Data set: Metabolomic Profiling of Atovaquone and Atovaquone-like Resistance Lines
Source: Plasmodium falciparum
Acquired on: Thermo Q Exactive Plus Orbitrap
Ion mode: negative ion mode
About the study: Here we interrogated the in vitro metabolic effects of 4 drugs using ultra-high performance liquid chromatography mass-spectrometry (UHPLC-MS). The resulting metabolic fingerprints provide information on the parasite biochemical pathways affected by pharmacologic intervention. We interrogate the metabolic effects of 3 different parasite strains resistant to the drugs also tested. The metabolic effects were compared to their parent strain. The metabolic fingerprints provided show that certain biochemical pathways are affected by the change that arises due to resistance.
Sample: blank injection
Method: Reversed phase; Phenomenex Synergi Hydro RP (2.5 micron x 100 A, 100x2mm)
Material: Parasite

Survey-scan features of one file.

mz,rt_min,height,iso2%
397.060,14.57,8.4e4,-
258.098,14.57,8.3e4,-
411.128,14.57,7.5e4,-
299.150,14.57,7.5e4,-
345.051,14.57,7.0e4,-
467.190,14.57,6.6e4,-
362.255,14.57,6.0e4,-
549.953,14.57,5.7e4,-
396.171,14.57,5.4e4,-
401.182,14.58,3.6e5,-
595.276,14.58,2.8e5,-
446.349,14.58,2.8e5,-
315.182,14.58,2.2e5,-
602.265,14.58,2.1e5,-
159.124,14.58,1.6e5,-
237.074,14.58,1.6e5,-
361.133,14.58,1.5e5,-
159.088,14.58,1.4e5,-
179.471,14.58,1.3e5,-
123.009,14.58,1.0e5,-
395.102,14.58,8.3e4,-
363.143,14.58,7.1e4,-
192.067,14.58,5.5e4,-
261.134,14.58,5.4e4,-
468.331,14.59,9.1e4,-
171.012,14.60,1.4e5,-
513.326,14.60,9.6e4,-
145.069,14.60,8.8e4,-
357.222,14.60,7.9e4,-
368.242,14.61,1.5e5,-
231.087,14.61,9.5e4,-
189.094,14.63,2.1e5,-
451.215,14.63,1.0e5,-
256.119,14.63,8.6e4,-
312.187,14.63,5.5e4,-
251.111,14.64,2.9e5,-
313.163,14.64,2.6e5,-
313.183,14.64,2.0e5,-
213.075,14.64,2.0e5,-
303.076,14.64,1.6e5,-
191.090,14.64,1.6e5,-
250.115,14.64,1.6e5,-
432.333,14.64,1.3e5,-
309.093,14.64,1.2e5,-
196.134,14.64,1.2e5,-
233.103,14.64,1.1e5,-
255.121,14.64,1.1e5,-
245.120,14.64,1.1e5,-
186.077,14.64,1.0e5,-
160.935,14.64,9.3e4,-
139.077,14.64,7.6e4,-
225.161,14.64,6.9e4,-
167.119,14.64,6.6e4,-
344.208,14.65,2.0e5,-
390.250,14.65,1.0e5,-
326.159,14.65,9.8e4,-
188.098,14.65,5.8e4,-
116.072,14.65,5.4e4,-
304.213,14.66,9.1e4,-
402.342,14.66,8.8e4,-
445.365,14.66,8.5e4,-
431.349,14.66,7.9e4,-
232.105,14.66,5.5e4,-
226.070,14.67,2.7e5,-
384.240,14.67,1.1e5,-
373.307,14.67,9.1e4,-
312.143,14.67,8.4e4,-
145.074,14.67,7.5e4,-
143.071,14.68,3.9e5,-
389.266,14.68,2.3e5,-
214.145,14.68,2.1e5,-
243.171,14.68,2.0e5,-
285.255,14.68,1.2e5,-
331.261,14.68,8.9e4,-
279.148,14.68,5.8e4,-
316.213,14.69,2.2e5,-
224.129,14.70,3.4e5,-
403.282,14.70,3.3e5,-
188.101,14.70,1.2e5,-
417.261,14.70,1.1e5,-
319.176,14.70,1.0e5,-
402.250,14.71,2.0e5,-
259.166,14.71,1.3e5,-
253.145,14.71,1.1e5,-
370.224,14.71,5.7e4,-
255.085,14.72,8.5e4,-
264.137,14.73,2.1e5,30
359.255,14.73,8.5e4,-
159.123,14.73,7.7e4,-
180.103,14.74,7.9e4,-
294.170,14.74,5.6e4,-
301.213,14.75,8.8e4,-
181.123,14.76,5.4e4,-
242.213,14.77,2.8e5,-
316.249,14.78,2.9e5,-
528.281,14.78,8.4e4,-
128.108,14.78,7.2e4,-
486.234,14.79,9.2e4,-
302.234,14.79,8.0e4,-
153.092,14.79,5.8e4,-
296.154,14.79,5.6e4,-
901.405,14.80,1.4e5,-
357.220,14.80,1.3e5,-
123.620,14.80,9.2e4,-
226.117,14.80,8.5e4,-
582.365,14.80,6.4e4,-
182.082,14.80,5.9e4,-
357.250,14.80,5.4e4,-
357.088,14.81,3.7e5,-
470.239,14.81,2.1e5,-
615.283,14.81,2.1e5,-
621.272,14.81,2.1e5,-
188.093,14.81,1.9e5,-
456.232,14.81,1.8e5,-
357.276,14.81,1.7e5,-
540.354,14.81,1.7e5,-
357.070,14.81,1.5e5,-
515.144,14.81,1.3e5,-
411.128,14.81,1.1e5,-
387.193,14.81,1.0e5,-
614.391,14.81,1.0e5,-
677.280,14.81,8.0e4,-
357.016,14.81,7.4e4,-
357.256,14.81,6.2e4,-
178.070,14.81,5.6e4,-
469.244,14.82,1.1e5,-
415.197,14.82,1.0e5,-
229.108,14.82,9.4e4,-
152.072,14.82,6.5e4,-
400.170,14.82,6.5e4,-
336.112,14.83,2.6e5,-
395.101,14.83,1.2e5,-
902.407,14.83,5.7e4,-
515.213,14.83,5.6e4,-
459.250,14.84,4.1e5,-
585.384,14.84,3.6e5,-
123.009,14.84,3.4e5,-
179.471,14.84,3.4e5,-
469.208,14.84,2.2e5,-
217.072,14.84,2.0e5,-
356.197,14.84,1.3e5,-
410.182,14.84,1.2e5,-
413.182,14.84,1.2e5,-
429.213,14.84,1.1e5,-
427.391,14.84,8.2e4,-
132.936,14.84,7.8e4,-
387.130,14.84,7.4e4,-
297.088,14.84,6.2e4,-
169.051,14.84,5.8e4,-
538.266,14.84,3.5e5,-
513.326,14.84,3.2e5,-
395.111,14.84,2.9e5,-
373.150,14.84,1.5e5,-
371.171,14.84,1.5e5,-
191.092,14.84,1.4e5,-
279.124,14.84,8.0e4,-
725.533,14.84,8.0e4,-
253.069,14.84,6.8e4,-
344.135,14.84,6.2e4,-
495.223,14.84,6.1e4,-
260.114,14.84,5.7e4,-
189.077,14.85,3.4e5,-
213.077,14.85,5.5e4,-
357.083,14.86,1.2e5,-
556.349,14.86,9.0e4,-
500.250,14.86,7.9e4,-
485.239,14.87,3.8e5,-
240.124,14.87,2.3e5,-
328.250,14.87,1.9e5,-
597.376,14.87,9.7e4,-
435.166,14.87,6.7e4,-
594.365,14.87,6.2e4,-
482.240,14.88,1.8e5,-
197.082,14.88,1.2e5,-
237.074,14.88,6.2e4,-
202.108,14.89,2.4e5,-
180.034,14.89,2.0e5,-
191.092,14.89,1.4e5,-
388.234,14.89,1.0e5,-
258.207,14.90,1.6e5,-
125.061,14.90,1.1e5,-
357.221,14.90,9.9e4,-
299.150,14.90,8.2e4,-
257.151,14.90,7.1e4,-
203.093,14.91,2.5e5,-
188.101,14.91,1.4e5,-
161.082,14.91,1.3e5,-
252.085,14.91,1.2e5,-
126.092,14.91,1.1e5,-
197.082,14.91,1.1e5,-
184.134,14.91,1.0e5,-
284.991,14.91,5.7e4,-
204.124,14.92,1.3e5,-
209.004,14.92,5.6e4,-
290.198,14.93,3.0e5,-
302.161,14.93,1.8e5,-
368.153,14.93,1.4e5,-
376.271,14.93,1.2e5,-
230.176,14.94,4.0e5,-
390.286,14.94,3.0e5,-
261.134,14.94,2.0e5,-
431.192,14.94,1.8e5,-
157.106,14.94,1.6e5,-
282.208,14.94,1.5e5,-
401.266,14.94,1.3e5,-
399.250,14.94,1.1e5,-
276.199,14.94,1.1e5,-
276.182,14.94,9.8e4,-
241.156,14.94,8.9e4,-
266.153,14.94,8.4e4,-
184.061,14.94,6.4e4,-
276.107,14.94,6.4e4,-
297.218,14.94,6.0e4,-
142.124,14.95,3.1e5,-
154.051,14.95,2.8e5,-
272.223,14.95,2.4e5,-
200.129,14.95,2.0e5,-
233.103,14.95,1.1e5,-
172.134,14.95,7.2e4,-
353.281,14.95,6.7e4,-
143.071,14.96,4.1e5,-
171.103,14.96,2.2e5,-
141.056,14.96,1.4e5,-
239.093,14.96,1.3e5,-
284.223,14.96,1.3e5,-
332.208,14.96,9.2e4,-
345.240,14.96,8.2e4,-
227.129,14.97,1.2e5,-
189.113,14.97,7.7e4,-
400.326,14.97,6.7e4,-
321.228,14.97,5.9e4,-
314.234,14.98,3.6e5,-
232.119,14.98,2.0e5,-
438.213,14.98,1.3e5,-
195.077,14.98,8.3e4,-
301.177,14.98,7.2e4,-
594.326,14.98,5.3e4,-
501.234,14.99,8.6e4,-
311.234,14.99,7.6e4,-
230.103,14.99,7.1e4,-
160.069,14.99,6.9e4,-
469.244,14.99,5.9e4,-
427.197,15.00,2.6e5,-
612.376,15.00,1.2e5,-
570.365,15.00,9.7e4,-
415.197,15.00,9.0e4,-
525.270,15.00,7.8e4,-
537.234,15.00,6.5e4,-
115.076,15.01,3.2e5,-
137.061,15.01,2.6e5,-
441.213,15.01,2.5e5,-
116.921,15.01,1.5e5,-
522.271,15.01,1.4e5,-
443.193,15.01,1.3e5,-
586.386,15.01,6.9e4,-
113.926,15.01,5.7e4,-
396.115,15.01,5.6e4,-
557.308,15.02,3.4e5,-
399.166,15.02,3.2e5,-
259.166,15.02,2.0e5,-
142.087,15.02,1.4e5,-
458.240,15.02,1.4e5,-
132.923,15.02,1.4e5,-
470.239,15.02,1.3e5,-
709.538,15.02,1.3e5,-
131.944,15.02,1.3e5,-
196.134,15.02,1.3e5,-
413.182,15.02,1.2e5,-
498.271,15.02,1.2e5,-
521.162,15.02,1.2e5,-
425.143,15.02,1.1e5,-
580.349,15.02,1.0e5,-
429.213,15.02,9.5e4,-
554.370,15.02,9.0e4,-
181.014,15.02,8.6e4,-
281.224,15.02,7.3e4,-
398.171,15.02,7.0e4,-
524.287,15.02,6.9e4,-
151.040,15.02,6.2e4,-
357.035,15.02,5.7e4,-
526.338,15.02,5.6e4,-
419.171,15.02,5.3e4,-
357.086,15.03,2.0e5,-
322.134,15.03,1.4e5,-
429.086,15.03,1.3e5,-
213.964,15.03,1.2e5,-
385.151,15.03,9.2e4,-
528.318,15.03,9.2e4,-
514.329,15.03,6.9e4,-
598.285,15.03,6.2e4,-
540.354,15.03,6.0e4,-
405.134,15.03,5.7e4,-
614.391,15.03,5.3e4,-
379.137,15.04,3.2e5,-
160.098,15.04,8.9e4,-
178.070,15.04,8.7e4,-
337.147,15.04,8.6e4,-
465.230,15.04,7.3e4,-
247.166,15.04,5.6e4,-
175.061,15.05,4.0e5,-
260.150,15.05,2.1e5,-
410.182,15.05,1.4e5,-
582.365,15.05,1.0e5,-
297.200,15.05,9.9e4,-
297.088,15.05,7.4e4,-
297.044,15.05,6.8e4,-
297.073,15.05,6.3e4,-
511.218,15.05,6.0e4,-
455.192,15.05,6.0e4,-
523.274,15.05,5.8e4,-
597.282,15.06,3.6e5,-
213.077,15.06,1.4e5,-
615.282,15.06,1.0e5,-
297.069,15.06,8.6e4,-
187.145,15.06,6.1e4,-
357.070,15.06,5.9e4,-
297.197,15.07,7.7e4,-
380.141,15.07,6.9e4,-
592.313,15.07,6.7e4,-
298.202,15.07,6.0e4,-
568.349,15.07,5.4e4,-
397.168,15.08,3.1e5,-
297.185,15.08,2.2e5,-
357.223,15.08,1.8e5,-
467.190,15.08,1.4e5,-
297.239,15.08,5.8e4,-
300.141,15.09,1.7e5,-
297.172,15.09,1.1e5,-
396.171,15.09,8.7e4,-
484.255,15.09,3.1e5,-
462.177,15.09,1.4e5,-
191.092,15.09,1.3e5,-
297.085,15.09,1.2e5,-
357.092,15.09,9.1e4,-
540.281,15.09,7.3e4,-
415.318,15.10,1.2e5,-
164.035,15.10,1.1e5,-
179.035,15.10,6.9e4,-
225.062,15.10,5.9e4,-
153.103,15.11,3.5e5,-
157.051,15.11,2.1e5,-
274.130,15.11,8.0e4,-
128.950,15.11,7.6e4,-
355.297,15.11,7.6e4,-
286.166,15.12,3.2e5,-
199.061,15.12,1.1e5,-
165.041,15.12,7.6e4,-
258.098,15.12,5.7e4,-
498.235,15.14,5.7e4,-
305.160,15.15,1.3e5,-
245.139,15.15,6.3e4,-
295.203,15.15,6.2e4,-
357.276,15.17,2.0e5,-
200.093,15.17,1.8e5,-
258.135,15.17,1.6e5,-
198.150,15.17,5.6e4,-
160.935,15.18,1.1e5,-
138.092,15.20,1.6e5,-
197.082,15.20,7.4e4,-
196.154,15.20,5.4e4,-
245.151,15.20,5.3e4,-
297.255,15.21,6.3e4,-
335.099,15.21,6.1e4,-
287.198,15.22,2.3e5,-
482.961,15.22,1.1e5,-
282.148,15.24,8.0e4,-
618.922,15.24,5.7e4,-
302.161,15.25,1.8e5,-
406.281,15.25,1.4e5,-
334.224,15.25,1.3e5,-
185.101,15.25,6.8e4,-
152.019,15.25,6.7e4,-
391.310,15.25,6.1e4,-
590.927,15.25,6.1e4,-
286.934,15.25,6.0e4,-
332.208,15.26,2.6e5,-
205.105,15.26,1.5e5,-
191.093,15.26,1.1e5,-
318.192,15.26,8.8e4,-
147.047,15.26,7.9e4,-
140.108,15.26,7.2e4,-
236.971,15.26,6.1e4,-
373.271,15.26,5.5e4,-
212.093,15.27,1.2e5,-
296.223,15.27,1.1e5,-
153.016,15.27,8.5e4,-
259.136,15.27,7.4e4,-
234.970,15.27,5.3e4,-
415.354,15.28,2.8e5,-
515.407,15.28,1.5e5,-
163.039,15.28,1.3e5,-
162.043,15.28,6.8e4,-
292.177,15.28,5.4e4,-
289.166,15.29,2.7e5,-
521.983,15.29,2.5e5,-
245.159,15.29,2.5e5,-
527.971,15.29,1.8e5,-
175.117,15.29,1.4e5,-
244.192,15.29,1.2e5,-
119.032,15.29,7.2e4,-
